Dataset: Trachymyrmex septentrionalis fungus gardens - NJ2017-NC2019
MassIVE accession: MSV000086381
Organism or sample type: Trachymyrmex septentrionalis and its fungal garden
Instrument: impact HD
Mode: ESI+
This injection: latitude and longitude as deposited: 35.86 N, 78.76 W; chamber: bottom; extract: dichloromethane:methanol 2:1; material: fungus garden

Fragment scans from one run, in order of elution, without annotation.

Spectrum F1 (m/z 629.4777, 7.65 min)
#ProductMz | rel_int
111.053 | 0.031
123.096 | 0.036
137.035 | 0.039
207.081 | 0.084
237.098 | 0.032
284.997 | 0.032
313.169 | 0.033
313.265 | 0.040
317.196 | 0.205
318.201 | 0.061
319.214 | 0.067
325.216 | 0.031
349.186 | 0.035
355.062 | 0.056
373.233 | 0.046
375.245 | 0.041
412.356 | 0.052
413.364 | 0.040
445.360 | 0.037
471.345 | 0.035
542.457 | 0.040
582.479 | 0.031
608.468 | 0.034
626.402 | 0.043
626.470 | 0.119
626.531 | 0.044
627.496 | 0.614
629.476 | 1.000

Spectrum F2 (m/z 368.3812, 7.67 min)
#ProductMz | rel_int
88.046 | 0.037
102.063 | 0.040
116.080 | 0.016
172.149 | 0.017
179.049 | 0.019
186.167 | 0.014
195.081 | 0.022
284.279 | 0.021
366.364 | 0.023
368.381 | 1.000

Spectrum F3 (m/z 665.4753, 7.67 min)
#ProductMz | rel_int
107.059 | 0.033
139.052 | 0.058
165.071 | 0.033
193.101 | 1.000
194.103 | 0.096
204.091 | 0.033
205.102 | 0.041
235.076 | 0.095
237.095 | 0.530
238.103 | 0.076
275.189 | 0.038
283.252 | 0.035
311.283 | 0.039
350.240 | 0.033
352.386 | 0.040
395.178 | 0.290
396.176 | 0.053
397.180 | 0.064
406.219 | 0.053
406.256 | 0.035
410.373 | 0.035
423.356 | 0.052
429.364 | 0.037
439.198 | 0.045
440.202 | 0.034
495.259 | 0.123
496.266 | 0.052
551.319 | 0.070
552.336 | 0.073
607.393 | 0.062
629.379 | 0.064
649.557 | 0.033
662.514 | 0.398
663.465 | 0.347
663.508 | 0.329
665.484 | 0.171

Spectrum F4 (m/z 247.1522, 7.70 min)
#ProductMz | rel_int
83.030 | 0.033
107.032 | 0.057
124.061 | 1.000
125.064 | 0.033
148.063 | 0.278
165.092 | 0.137

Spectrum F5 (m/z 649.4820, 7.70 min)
#ProductMz | rel_int
105.041 | 0.020
109.075 | 0.019
139.085 | 0.017
173.111 | 0.018
178.087 | 0.017
193.099 | 0.034
194.105 | 0.027
204.092 | 0.062
205.102 | 0.017
222.107 | 0.023
225.093 | 0.031
235.081 | 0.018
236.115 | 0.018
237.092 | 0.034
261.231 | 0.020
278.235 | 0.020
439.200 | 0.044
468.353 | 0.189
469.355 | 0.031
490.381 | 0.018
495.263 | 0.161
496.269 | 0.042
519.363 | 0.076
520.375 | 0.023
547.468 | 0.018
551.324 | 0.122
552.330 | 0.027
607.394 | 0.043
608.395 | 0.018
632.477 | 0.018
634.578 | 0.042
635.581 | 0.021
646.429 | 0.022
646.509 | 0.097
647.468 | 0.267
649.479 | 1.000

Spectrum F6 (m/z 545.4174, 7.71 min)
#ProductMz | rel_int
120.051 | 0.039
121.075 | 0.077
122.070 | 0.047
123.017 | 0.035
133.074 | 0.044
147.020 | 0.085
191.085 | 1.000
192.089 | 0.146
209.098 | 0.043
210.102 | 0.036
223.114 | 0.035
267.110 | 0.060
457.230 | 0.034
498.426 | 0.044
511.402 | 0.061
513.389 | 0.055
524.446 | 0.179
525.449 | 0.079
526.432 | 0.038
528.412 | 0.046
528.452 | 0.039
542.463 | 0.040
542.543 | 0.069
543.432 | 0.139
543.470 | 0.147
545.418 | 0.284

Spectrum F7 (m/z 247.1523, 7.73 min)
#ProductMz | rel_int
107.033 | 0.144
124.061 | 1.000
125.065 | 0.056
148.064 | 0.389
165.093 | 0.074

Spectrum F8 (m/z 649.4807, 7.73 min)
#ProductMz | rel_int
95.059 | 0.011
109.075 | 0.016
119.057 | 0.011
137.108 | 0.017
191.122 | 0.012
193.102 | 0.037
203.049 | 0.011
204.094 | 0.061
207.081 | 0.012
222.105 | 0.012
223.080 | 0.015
237.095 | 0.023
260.225 | 0.015
265.130 | 0.012
278.234 | 0.011
296.247 | 0.015
341.196 | 0.010
395.253 | 0.020
439.196 | 0.038
468.353 | 0.138
469.357 | 0.087
470.360 | 0.011
495.266 | 0.136
496.261 | 0.022
551.326 | 0.087
552.331 | 0.028
605.453 | 0.011
607.387 | 0.043
608.402 | 0.019
617.449 | 0.012
619.421 | 0.013
634.573 | 0.018
646.456 | 0.034
646.530 | 0.043
647.462 | 0.187
649.481 | 1.000

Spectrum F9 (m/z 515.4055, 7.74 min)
#ProductMz | rel_int
123.095 | 0.033
152.994 | 0.031
160.093 | 0.023
197.060 | 0.028
228.213 | 0.026
256.251 | 0.187
257.254 | 0.040
283.250 | 0.176
444.378 | 0.031
457.359 | 0.026
470.431 | 0.026
471.361 | 0.021
473.372 | 0.034
483.379 | 0.600
484.381 | 0.267
485.387 | 0.045
495.379 | 0.023
512.407 | 0.086
512.503 | 0.174
513.426 | 0.158
513.515 | 0.048
515.405 | 1.000

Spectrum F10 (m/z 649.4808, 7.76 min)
#ProductMz | rel_int
193.102 | 0.014
195.081 | 0.012
204.093 | 0.084
205.100 | 0.018
211.078 | 0.009
235.076 | 0.012
237.097 | 0.017
243.085 | 0.013
257.100 | 0.013
278.237 | 0.013
285.132 | 0.010
383.132 | 0.017
395.250 | 0.009
425.300 | 0.011
439.196 | 0.059
440.204 | 0.010
466.340 | 0.014
468.355 | 0.144
469.359 | 0.056
470.374 | 0.009
495.261 | 0.213
496.266 | 0.049
551.328 | 0.160
552.328 | 0.041
602.471 | 0.010
607.393 | 0.062
608.398 | 0.024
609.418 | 0.010
616.516 | 0.009
634.573 | 0.019
646.470 | 0.026
646.543 | 0.023
646.624 | 0.013
647.460 | 0.101
647.529 | 0.043
649.480 | 1.000

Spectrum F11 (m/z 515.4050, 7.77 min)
#ProductMz | rel_int
256.249 | 0.123
257.254 | 0.033
283.252 | 0.108
284.258 | 0.025
444.377 | 0.029
457.359 | 0.023
473.379 | 0.029
475.396 | 0.034
483.378 | 0.711
484.381 | 0.241
485.386 | 0.052
512.500 | 0.108
513.423 | 0.104
513.508 | 0.033
515.404 | 1.000

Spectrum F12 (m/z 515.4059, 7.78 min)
#ProductMz | rel_int
256.250 | 0.079
283.255 | 0.047
284.256 | 0.019
473.375 | 0.020
483.379 | 0.545
484.381 | 0.237
485.380 | 0.048
512.420 | 0.026
512.502 | 0.072
513.423 | 0.065
513.503 | 0.024
515.404 | 1.000

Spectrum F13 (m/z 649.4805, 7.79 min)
#ProductMz | rel_int
109.072 | 0.013
145.043 | 0.012
193.101 | 0.028
204.093 | 0.064
211.072 | 0.016
235.079 | 0.033
239.075 | 0.014
243.083 | 0.017
260.228 | 0.011
261.203 | 0.021
271.118 | 0.011
285.134 | 0.013
308.214 | 0.013
383.139 | 0.014
439.202 | 0.053
440.194 | 0.016
468.354 | 0.142
469.359 | 0.032
495.264 | 0.253
496.258 | 0.024
551.325 | 0.127
552.326 | 0.034
553.339 | 0.011
607.393 | 0.065
608.419 | 0.142
609.423 | 0.050
610.426 | 0.016
617.456 | 0.027
618.465 | 0.018
634.567 | 0.022
646.453 | 0.028
646.511 | 0.054
646.619 | 0.012
647.466 | 0.142
647.518 | 0.063
649.481 | 1.000

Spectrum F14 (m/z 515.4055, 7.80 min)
#ProductMz | rel_int
109.073 | 0.019
123.090 | 0.021
228.215 | 0.017
256.250 | 0.074
257.254 | 0.020
283.252 | 0.106
284.255 | 0.019
473.383 | 0.022
483.377 | 0.554
484.384 | 0.161
485.381 | 0.023
512.500 | 0.062
513.405 | 0.041
513.510 | 0.050
515.406 | 1.000

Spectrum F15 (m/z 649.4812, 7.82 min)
#ProductMz | rel_int
123.056 | 0.018
123.091 | 0.016
149.075 | 0.015
193.070 | 0.015
193.101 | 0.023
204.099 | 0.031
211.075 | 0.016
222.105 | 0.024
237.094 | 0.019
239.076 | 0.014
251.156 | 0.018
285.136 | 0.018
439.197 | 0.064
460.289 | 0.015
468.360 | 0.130
469.355 | 0.055
474.308 | 0.017
495.262 | 0.293
496.271 | 0.072
545.438 | 0.015
551.326 | 0.179
552.331 | 0.076
607.392 | 0.102
608.421 | 0.401
609.425 | 0.151
610.430 | 0.047
617.450 | 0.045
618.454 | 0.034
634.578 | 0.016
646.454 | 0.066
646.498 | 0.076
646.617 | 0.026
647.467 | 0.193
647.643 | 0.015
649.480 | 1.000

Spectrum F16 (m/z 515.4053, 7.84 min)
#ProductMz | rel_int
102.066 | 0.028
123.090 | 0.044
149.109 | 0.021
210.201 | 0.018
228.213 | 0.033
256.250 | 0.192
257.255 | 0.034
277.126 | 0.022
283.251 | 0.140
284.256 | 0.048
284.286 | 0.023
311.285 | 0.030
352.396 | 0.020
473.378 | 0.031
483.378 | 0.564
484.384 | 0.177
485.384 | 0.021
494.382 | 0.024
494.488 | 0.018
496.408 | 0.019
512.213 | 0.019
512.404 | 0.029
512.437 | 0.034
512.503 | 0.166
513.262 | 0.024
513.423 | 0.080
513.504 | 0.058
515.405 | 1.000

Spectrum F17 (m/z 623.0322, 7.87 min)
#ProductMz | rel_int
289.931 | 0.092
291.926 | 0.043
329.948 | 0.041
331.946 | 0.092
351.951 | 0.085
373.957 | 0.047
393.963 | 0.198
413.972 | 0.117
415.967 | 0.090
455.984 | 0.162
457.983 | 0.086
475.989 | 0.242
477.988 | 0.327
478.989 | 0.047
540.005 | 1.000
541.007 | 0.106
558.016 | 0.273
620.522 | 0.071
621.451 | 0.085
621.527 | 0.043
623.032 | 0.957

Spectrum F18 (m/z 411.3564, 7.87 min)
#ProductMz | rel_int
81.039 | 0.095
83.054 | 0.132
85.070 | 0.059
95.056 | 0.142
105.043 | 0.057
107.058 | 0.093
109.073 | 0.103
111.091 | 0.100
119.058 | 0.046
123.091 | 0.065
133.076 | 0.049
135.092 | 0.074
149.071 | 0.055
149.110 | 0.088
161.074 | 0.161
161.109 | 0.057
163.088 | 0.087
163.127 | 0.104
175.092 | 0.140
175.128 | 0.086
177.145 | 0.047
215.126 | 0.060
231.196 | 0.060
237.093 | 0.091
271.191 | 0.051
275.257 | 0.108
335.171 | 0.062
352.385 | 0.237
366.398 | 0.053
368.383 | 0.070
369.379 | 0.047
408.417 | 0.049
409.211 | 0.058
409.339 | 0.047
409.413 | 0.054
411.356 | 1.000

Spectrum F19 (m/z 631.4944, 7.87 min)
#ProductMz | rel_int
319.214 | 0.205
320.218 | 0.041
324.198 | 0.040
362.188 | 0.032
375.242 | 0.046
418.246 | 0.223
419.250 | 0.037
474.309 | 1.000
475.312 | 0.279
476.317 | 0.054
530.375 | 0.691
531.378 | 0.253
586.438 | 0.464
587.443 | 0.222
628.461 | 0.044
628.506 | 0.054
629.381 | 0.037
629.515 | 0.196
631.487 | 0.596

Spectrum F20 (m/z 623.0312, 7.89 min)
#ProductMz | rel_int
289.930 | 0.047
291.925 | 0.052
331.945 | 0.070
351.953 | 0.065
393.962 | 0.183
413.973 | 0.110
415.966 | 0.113
455.985 | 0.166
457.978 | 0.061
475.989 | 0.164
477.985 | 0.355
478.987 | 0.056
540.004 | 0.791
541.009 | 0.088
558.015 | 0.264
620.526 | 0.061
621.482 | 0.058
623.032 | 1.000

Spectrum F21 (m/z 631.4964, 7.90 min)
#ProductMz | rel_int
177.071 | 0.033
212.112 | 0.039
319.182 | 0.033
319.214 | 0.106
320.213 | 0.053
324.198 | 0.033
351.201 | 0.039
356.068 | 0.037
362.181 | 0.051
375.244 | 0.036
411.352 | 0.034
418.244 | 0.200
419.248 | 0.075
474.310 | 1.000
475.313 | 0.329
476.323 | 0.044
530.374 | 0.704
531.376 | 0.281
532.387 | 0.073
533.394 | 0.030
586.439 | 0.649
587.441 | 0.223
588.440 | 0.053
610.483 | 0.038
628.489 | 0.063
629.368 | 0.034
629.513 | 0.230
631.494 | 0.365

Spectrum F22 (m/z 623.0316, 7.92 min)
#ProductMz | rel_int
269.923 | 0.041
289.930 | 0.066
331.943 | 0.097
351.952 | 0.059
393.963 | 0.155
413.972 | 0.128
415.969 | 0.109
455.981 | 0.175
457.980 | 0.046
475.991 | 0.247
477.984 | 0.340
540.005 | 0.942
541.006 | 0.091
558.014 | 0.334
559.018 | 0.046
620.525 | 0.071
621.459 | 0.046
621.510 | 0.055
623.031 | 1.000

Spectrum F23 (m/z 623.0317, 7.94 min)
#ProductMz | rel_int
289.933 | 0.041
331.944 | 0.107
349.954 | 0.044
351.951 | 0.081
373.959 | 0.041
393.963 | 0.231
413.968 | 0.145
415.966 | 0.095
455.985 | 0.175
457.978 | 0.081
475.990 | 0.186
477.986 | 0.366
478.988 | 0.056
540.004 | 0.897
541.007 | 0.093
558.014 | 0.289
620.522 | 0.072
621.528 | 0.073
623.031 | 1.000

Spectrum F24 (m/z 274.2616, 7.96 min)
#ProductMz | rel_int
88.045 | 0.133
100.048 | 0.044
105.042 | 0.079
106.058 | 0.127
212.219 | 0.062
254.231 | 0.101
255.235 | 0.049
256.249 | 0.140
257.253 | 0.053
272.247 | 0.078
274.261 | 1.000

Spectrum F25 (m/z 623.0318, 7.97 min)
#ProductMz | rel_int
269.924 | 0.048
274.922 | 0.043
289.931 | 0.094
290.916 | 0.061
329.947 | 0.048
331.944 | 0.109
351.949 | 0.056
352.942 | 0.051
353.946 | 0.043
354.933 | 0.039
363.245 | 0.050
373.957 | 0.062
393.964 | 0.261
395.958 | 0.041
413.972 | 0.152
415.967 | 0.168
455.983 | 0.194
457.980 | 0.087
475.989 | 0.215
477.986 | 0.375
478.986 | 0.067
540.004 | 0.980
541.004 | 0.104
558.014 | 0.371
620.502 | 0.051
621.508 | 0.077
623.031 | 1.000

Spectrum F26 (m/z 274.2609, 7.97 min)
#ProductMz | rel_int
88.045 | 0.089
100.047 | 0.057
102.061 | 0.072
106.058 | 0.078
173.069 | 0.043
212.221 | 0.054
254.233 | 0.099
256.252 | 0.154
274.261 | 1.000

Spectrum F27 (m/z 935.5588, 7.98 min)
#ProductMz | rel_int
460.223 | 0.086
492.246 | 0.081
493.251 | 0.060
505.221 | 0.135
518.226 | 0.073
519.229 | 0.094
520.246 | 0.209
521.244 | 0.091
536.239 | 0.057
548.273 | 0.070
575.263 | 0.070
592.261 | 0.124
593.277 | 0.121
606.278 | 0.165
607.255 | 0.096
607.278 | 0.096
609.270 | 0.158
610.280 | 0.079
618.247 | 0.120
634.274 | 0.218
635.284 | 1.000
636.289 | 0.400
637.292 | 0.100
651.275 | 0.087
690.301 | 0.064
707.308 | 0.357
708.313 | 0.145
767.531 | 0.179
768.548 | 0.066
900.552 | 0.082
901.562 | 0.096
915.533 | 0.148
916.534 | 0.132
917.543 | 0.098
933.539 | 0.172
935.559 | 0.706

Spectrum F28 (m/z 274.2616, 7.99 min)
#ProductMz | rel_int
70.034 | 0.054
88.046 | 0.103
91.023 | 0.042
100.048 | 0.051
106.059 | 0.107
212.222 | 0.072
254.234 | 0.048
256.250 | 0.159
274.262 | 1.000

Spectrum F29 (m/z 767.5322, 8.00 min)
#ProductMz | rel_int
197.057 | 0.026
311.186 | 0.016
425.260 | 0.054
483.283 | 0.019
511.284 | 0.232
512.288 | 0.055
591.495 | 0.032
633.508 | 0.029
734.605 | 0.024
763.584 | 0.016
764.580 | 0.056
764.611 | 0.062
764.848 | 0.019
765.423 | 0.024
765.495 | 0.021
765.569 | 0.073
767.531 | 1.000

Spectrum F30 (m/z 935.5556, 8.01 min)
#ProductMz | rel_int
460.219 | 0.085
505.221 | 0.183
507.234 | 0.066
519.233 | 0.133
520.246 | 0.229
521.254 | 0.073
577.245 | 0.128
591.251 | 0.067
592.265 | 0.118
593.276 | 0.147
605.239 | 0.205
606.239 | 0.091
606.280 | 0.140
608.261 | 0.067
609.263 | 0.112
610.273 | 0.075
618.246 | 0.100
619.246 | 0.076
634.277 | 0.171
635.285 | 1.000
636.287 | 0.461
637.294 | 0.079
638.285 | 0.071
651.281 | 0.116
707.311 | 0.230
708.308 | 0.131
767.528 | 0.239
898.516 | 0.066
901.543 | 0.103
915.530 | 0.208
916.536 | 0.266
917.544 | 0.115
932.229 | 0.105
933.227 | 0.066
933.539 | 0.363
935.555 | 0.531

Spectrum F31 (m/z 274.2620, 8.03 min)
#ProductMz | rel_int
88.047 | 0.116
212.217 | 0.095
230.231 | 0.081
254.233 | 0.159
256.249 | 0.312
274.262 | 1.000

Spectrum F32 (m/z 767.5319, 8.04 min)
#ProductMz | rel_int
109.074 | 0.053
184.054 | 0.043
260.160 | 0.047
411.360 | 0.062
511.281 | 0.201
512.285 | 0.088
592.509 | 0.071
721.527 | 0.041
763.594 | 0.052
764.548 | 0.087
764.601 | 0.196
765.414 | 0.050
765.574 | 0.176
767.532 | 1.000

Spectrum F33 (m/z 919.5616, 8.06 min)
#ProductMz | rel_int
223.049 | 0.136
284.998 | 0.100
299.049 | 0.091
355.060 | 0.451
359.017 | 0.281
371.094 | 0.250
429.083 | 0.108
474.195 | 0.102
519.242 | 0.108
520.244 | 0.167
521.254 | 0.096
529.223 | 0.074
533.221 | 0.100
534.224 | 0.179
535.228 | 0.135
575.263 | 0.180
591.261 | 0.080
593.273 | 0.844
594.277 | 0.344
595.275 | 0.086
606.286 | 0.094
620.262 | 0.183
621.258 | 0.073
622.277 | 0.180
635.290 | 0.245
636.284 | 0.132
651.276 | 0.129
661.306 | 0.106
691.314 | 0.351
692.315 | 0.202
899.539 | 0.199
900.542 | 0.170
901.552 | 0.240
902.555 | 0.281
917.548 | 0.732
919.561 | 1.000

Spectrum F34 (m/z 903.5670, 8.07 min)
#ProductMz | rel_int
462.196 | 0.039
473.230 | 0.050
475.205 | 0.029
494.229 | 0.063
515.242 | 0.112
516.242 | 0.041
517.214 | 0.041
521.217 | 0.045
522.227 | 0.100
523.237 | 0.039
533.257 | 0.038
534.212 | 0.030
551.248 | 0.027
575.266 | 0.368
576.267 | 0.180
577.245 | 0.060
578.247 | 0.033
591.265 | 0.037
592.273 | 0.046
593.279 | 0.082
594.258 | 0.037
607.269 | 0.031
608.263 | 0.189
609.269 | 0.032
625.261 | 0.064
661.295 | 0.035
663.276 | 0.032
871.515 | 0.032
883.537 | 0.030
885.557 | 0.138
886.567 | 0.101
887.534 | 0.070
888.544 | 0.090
900.536 | 0.030
901.555 | 0.235
903.570 | 1.000

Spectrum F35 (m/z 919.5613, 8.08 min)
#ProductMz | rel_int
299.049 | 0.104
355.063 | 0.334
356.062 | 0.121
359.021 | 0.156
371.093 | 0.152
429.080 | 0.163
506.229 | 0.087
519.237 | 0.169
520.244 | 0.080
521.251 | 0.091
529.223 | 0.086
533.214 | 0.175
534.221 | 0.279
535.230 | 0.160
562.262 | 0.083
575.260 | 0.153
589.243 | 0.183
591.258 | 0.113
593.275 | 0.840
594.279 | 0.403
595.281 | 0.089
620.263 | 0.302
621.263 | 0.120
622.278 | 0.134
635.288 | 0.234
636.285 | 0.111
651.278 | 0.136
661.305 | 0.171
691.312 | 0.209
692.316 | 0.095
899.530 | 0.191
900.546 | 0.217
901.547 | 0.202
902.549 | 0.143
917.546 | 0.732
919.559 | 1.000

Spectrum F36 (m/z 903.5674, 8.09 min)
#ProductMz | rel_int
462.203 | 0.046
494.229 | 0.031
505.220 | 0.025
515.242 | 0.068
516.238 | 0.024
517.224 | 0.038
521.216 | 0.080
522.223 | 0.118
523.227 | 0.051
533.212 | 0.037
550.268 | 0.038
575.263 | 0.253
576.268 | 0.116
577.245 | 0.084
580.266 | 0.023
589.245 | 0.023
591.243 | 0.031
592.264 | 0.054
593.278 | 0.071
594.281 | 0.024
607.259 | 0.028
608.263 | 0.168
609.267 | 0.137
625.275 | 0.024
637.266 | 0.037
663.286 | 0.070
843.543 | 0.029
871.543 | 0.027
885.552 | 0.153
886.555 | 0.073
887.552 | 0.093
888.539 | 0.083
889.538 | 0.026
901.555 | 0.185
901.724 | 0.025
903.569 | 1.000

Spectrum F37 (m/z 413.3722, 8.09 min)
#ProductMz | rel_int
95.058 | 0.034
97.037 | 0.046
107.057 | 0.038
109.037 | 0.102
109.075 | 0.046
119.059 | 0.107
123.053 | 0.048
159.096 | 0.044
175.091 | 0.052
209.060 | 0.033
352.385 | 0.043
353.390 | 0.060
368.381 | 0.074
369.384 | 0.065
410.430 | 1.000
411.191 | 0.065
411.361 | 0.033
411.432 | 0.533
413.373 | 0.101

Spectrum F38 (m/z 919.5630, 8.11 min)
#ProductMz | rel_int
355.064 | 0.159
359.019 | 0.106
474.205 | 0.082
475.212 | 0.092
518.228 | 0.082
519.238 | 0.188
520.244 | 0.079
533.216 | 0.245
534.225 | 0.438
535.229 | 0.183
536.244 | 0.143
562.257 | 0.132
589.246 | 0.209
591.264 | 0.207
592.266 | 0.142
593.275 | 0.830
594.276 | 0.205
606.280 | 0.099
607.269 | 0.088
620.262 | 0.404
621.265 | 0.143
622.277 | 0.238
623.278 | 0.121
635.288 | 0.169
651.277 | 0.139
661.300 | 0.118
662.301 | 0.087
691.314 | 0.144
692.306 | 0.082
899.544 | 0.230
900.542 | 0.210
901.545 | 0.311
902.554 | 0.167
903.559 | 0.100
917.550 | 1.000
919.560 | 0.796

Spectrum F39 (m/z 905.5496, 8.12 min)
#ProductMz | rel_int
462.203 | 0.073
494.228 | 0.040
515.238 | 0.082
517.224 | 0.082
521.216 | 0.081
522.218 | 0.167
523.226 | 0.073
531.237 | 0.049
533.216 | 0.038
547.267 | 0.043
548.236 | 0.046
550.256 | 0.052
575.266 | 0.172
576.270 | 0.061
577.240 | 0.171
578.240 | 0.058
592.264 | 0.044
593.263 | 0.099
594.278 | 0.059
595.258 | 0.040
608.264 | 0.233
609.260 | 0.114
625.251 | 0.048
637.256 | 0.071
661.311 | 0.043
663.277 | 0.095
664.286 | 0.060
871.541 | 0.055
885.559 | 0.172
886.556 | 0.092
887.533 | 0.080
888.553 | 0.105
901.556 | 0.066
902.552 | 0.111
903.567 | 1.000
905.554 | 0.516

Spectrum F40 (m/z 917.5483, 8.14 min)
#ProductMz | rel_int
474.200 | 0.109
506.228 | 0.079
519.235 | 0.089
520.240 | 0.070
529.222 | 0.094
530.223 | 0.055
533.216 | 0.166
534.224 | 0.399
535.230 | 0.128
575.265 | 0.073
589.245 | 0.439
590.249 | 0.094
591.255 | 0.125
592.258 | 0.092
593.277 | 0.354
594.282 | 0.207
606.268 | 0.054
607.253 | 0.080
620.266 | 0.391
621.262 | 0.240
622.274 | 0.134
635.292 | 0.124
636.286 | 0.055
649.263 | 0.134
651.277 | 0.058
661.301 | 0.066
675.280 | 0.115
676.278 | 0.072
677.296 | 0.092
691.310 | 0.081
839.521 | 0.058
899.531 | 0.205
900.543 | 0.238
901.551 | 0.176
902.552 | 0.125
917.545 | 1.000
